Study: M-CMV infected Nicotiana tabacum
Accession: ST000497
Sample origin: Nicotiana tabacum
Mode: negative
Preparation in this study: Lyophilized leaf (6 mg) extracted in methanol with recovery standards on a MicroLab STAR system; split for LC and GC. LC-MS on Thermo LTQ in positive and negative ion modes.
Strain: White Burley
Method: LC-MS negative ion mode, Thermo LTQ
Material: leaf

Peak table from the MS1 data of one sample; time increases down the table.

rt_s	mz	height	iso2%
38	482.9	3.1e3	-
38	824.0	3.1e3	-
38	377.0	2.8e3	-
38	334.4	1.0e4	-
38	169.0	1.0e4	-
38	398.8	8.0e3	-
38	310.0	7.4e3	-
38	234.2	7.3e3	-
38	382.1	7.2e3	-
38	748.8	7.0e3	-
38	378.9	6.7e3	-
38	431.0	6.6e3	-
38	439.0	6.4e3	-
38	816.7	6.2e3	-
38	732.4	6.1e3	-
38	472.8	5.9e3	-
38	709.9	5.7e3	-
38	374.9	5.7e3	-
38	790.7	5.6e3	-
38	478.9	5.6e3	-
38	243.1	5.3e3	-
38	735.8	5.3e3	-
38	743.9	5.2e3	-
38	528.8	5.1e3	-
38	512.6	5.1e3	-
38	846.3	5.0e3	-
38	276.1	4.9e3	-
38	552.3	4.8e3	-
38	600.3	4.8e3	-
38	761.0	4.8e3	-
38	460.8	4.7e3	-
38	878.4	4.6e3	-
38	452.3	4.6e3	-
38	939.7	4.6e3	-
38	775.0	4.5e3	-
38	938.1	4.5e3	-
38	784.0	4.5e3	-
38	558.9	4.4e3	-
38	723.8	4.4e3	-
38	820.8	4.4e3	-
38	690.7	4.3e3	-
38	897.1	4.2e3	-
38	714.8	4.2e3	-
38	798.3	4.2e3	-
38	759.0	4.1e3	-
38	893.6	4.1e3	-
38	550.9	4.0e3	-
38	402.9	3.9e3	-
38	877.7	3.8e3	-
38	738.9	3.8e3	-
38	773.9	3.8e3	-
38	795.0	3.7e3	-
38	434.9	3.7e3	-
38	140.0	3.7e3	-
38	569.8	3.7e3	-
38	763.1	3.7e3	-
38	440.0	3.6e3	-
38	786.7	3.6e3	-
38	302.1	3.6e3	-
38	807.0	3.5e3	-
38	884.8	3.5e3	-
38	476.9	3.4e3	-
38	508.9	3.4e3	-
38	742.8	3.4e3	-
38	772.0	3.3e3	-
38	673.8	3.3e3	-
38	978.4	3.3e3	-
38	700.7	2.9e3	-
38	688.1	2.9e3	-
38	643.1	2.9e3	-
38	925.7	2.8e3	-
38	522.8	2.7e3	-
38	641.8	2.6e3	-
38	494.8	2.5e3	-
38	829.2	2.5e3	-
38	578.1	2.4e3	-
38	301.0	7.6e3	-
38	335.8	7.3e3	-
38	400.8	6.9e3	-
38	712.0	6.8e3	-
38	835.9	6.5e3	-
38	704.8	5.9e3	-
38	883.4	5.6e3	-
38	338.9	5.5e3	-
38	688.8	5.5e3	-
38	432.8	5.4e3	-
38	812.8	5.1e3	-
38	293.1	5.0e3	-
38	934.5	5.0e3	-
38	591.0	4.8e3	-
38	532.1	4.6e3	-
38	997.7	4.6e3	-
38	462.8	4.5e3	-
38	686.6	4.5e3	-
38	464.8	4.5e3	-
38	746.6	4.5e3	-
38	490.9	4.4e3	-
38	570.8	4.3e3	-
38	797.3	4.2e3	-
38	204.0	4.1e3	-
